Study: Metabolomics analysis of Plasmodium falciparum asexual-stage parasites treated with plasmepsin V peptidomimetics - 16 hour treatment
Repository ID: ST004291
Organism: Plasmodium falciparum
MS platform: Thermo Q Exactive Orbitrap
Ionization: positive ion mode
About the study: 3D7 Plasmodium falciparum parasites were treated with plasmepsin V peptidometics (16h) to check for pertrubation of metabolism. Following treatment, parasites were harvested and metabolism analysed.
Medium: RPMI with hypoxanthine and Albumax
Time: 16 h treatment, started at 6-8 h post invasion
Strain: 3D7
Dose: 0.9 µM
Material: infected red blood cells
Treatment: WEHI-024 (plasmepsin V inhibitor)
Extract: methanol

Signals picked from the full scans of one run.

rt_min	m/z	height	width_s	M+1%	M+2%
3.16	446.845	5.2e5	212	6	-
3.17	380.874	5.7e5	208	-	-
3.54	234.077	5.4e5	18	11	-
3.59	878.488	7.7e5	14	-	-
3.60	212.095	2.2e6	18	8	5
3.62	836.539	4.5e6	12	49	-
3.62	792.570	1.2e6	11	42	-
3.62	860.537	1.2e6	11	40	-
3.62	766.555	9.8e5	6	53	-
3.63	812.541	1.1e7	11	53	28
3.63	834.523	4.5e6	12	53	-
3.63	838.555	3.8e6	11	48	-
3.63	790.555	2.5e6	12	45	-
3.63	810.525	2.0e6	11	51	-
3.63	840.570	1.9e6	11	42	18
3.63	788.540	1.7e6	11	48	-
3.63	856.505	1.6e6	12	49	-
3.63	858.521	1.3e6	13	54	-
3.63	794.586	7.3e5	11	41	13
3.63	784.508	6.2e5	9	46	-
3.63	90.282	6.0e5	11	-	-
3.63	880.503	5.7e5	16	66	-
3.63	764.540	4.6e5	6	-	-
3.63	692.520	4.5e5	13	41	18
3.63	862.552	4.5e5	13	54	-
3.65	832.507	9.3e5	13	51	-
3.65	882.518	4.7e5	15	-	-
3.66	904.588	7.0e5	10	-	-
3.66	762.523	6.9e5	13	41	-
3.66	786.525	5.4e5	10	-	-
3.66	603.532	4.2e5	11	-	-
3.71	638.570	3.0e6	8	41	-
3.71	612.554	2.8e6	7	42	11
3.71	634.539	1.6e6	7	40	-
3.71	640.585	1.5e6	8	43	12
3.71	648.627	1.2e6	9	50	-
3.71	662.570	1.0e6	8	42	28
3.71	646.612	7.2e5	8	52	-
3.71	577.516	4.9e5	14	-	-
3.71	643.527	4.3e5	7	32	-
3.71	647.458	4.0e5	6	57	-
3.72	636.555	2.0e6	8	45	-
3.72	660.555	1.9e6	8	44	-
3.72	610.539	1.3e6	7	38	-
3.72	680.475	9.7e5	7	58	22
3.72	950.800	8.3e5	12	83	26
3.72	632.524	8.0e5	6	39	-
3.72	658.539	7.8e5	7	48	-
3.72	87.399	7.6e5	5	-	-
3.72	686.569	5.9e5	7	50	-
3.72	276.728	4.8e5	5	-	-
3.72	688.585	4.3e5	7	42	-
3.74	768.542	1.2e6	7	56	-
3.74	776.553	7.0e5	23	55	-
3.74	779.576	4.3e5	20	-	-
3.75	429.372	9.7e5	16	35	-
3.75	794.602	8.7e5	18	-	-
3.75	663.452	5.7e5	8	56	-
3.75	792.551	4.4e5	7	-	-
3.77	834.598	2.1e6	18	69	-
3.77	752.556	1.9e6	24	-	-
3.77	87.176	6.7e5	6	-	-
3.77	538.519	6.1e5	9	45	-
3.79	804.549	1.0e6	13	46	-
3.79	832.581	9.3e5	13	46	-
3.79	764.520	8.7e5	17	49	-
3.79	796.615	6.7e5	26	49	-
3.80	810.597	1.1e7	19	46	-
3.80	806.566	5.0e6	17	51	-
3.80	780.547	4.3e6	28	52	-
3.80	766.528	2.0e6	23	48	-
3.80	795.607	5.4e5	10	-	-
3.80	90.066	5.0e5	11	-	-
3.80	728.556	5.0e5	7	-	-
3.80	796.583	4.5e5	14	-	-
3.82	788.612	1.8e7	27	-	-
3.82	782.566	1.7e7	26	51	-
3.82	808.582	9.0e6	18	47	-
3.82	746.559	1.6e6	34	-	-
3.82	768.550	1.3e6	21	-	-
3.82	750.540	1.3e6	23	53	-
3.82	744.547	9.5e5	23	50	-
3.82	86.952	9.1e5	24	-	-
3.82	87.624	9.0e5	26	-	-
3.82	724.525	8.9e5	23	-	-
3.82	778.575	8.1e5	24	-	-
3.82	738.503	7.1e5	23	51	-
3.82	87.511	6.2e5	17	-	-
3.82	794.564	5.2e5	7	-	-
3.82	89.842	4.7e5	5	-	-
3.82	798.601	4.2e5	9	-	-
3.83	760.582	6.1e7	27	45	16
3.83	786.598	2.4e7	26	49	-
3.83	784.582	1.7e7	25	49	-
3.83	759.571	1.7e7	26	-	-
3.83	756.550	2.4e6	27	45	-
3.83	836.611	2.4e6	17	50	-
3.83	740.519	2.1e6	30	-	-
3.83	87.400	1.3e6	14	-	-
3.83	742.530	1.1e6	25	50	-
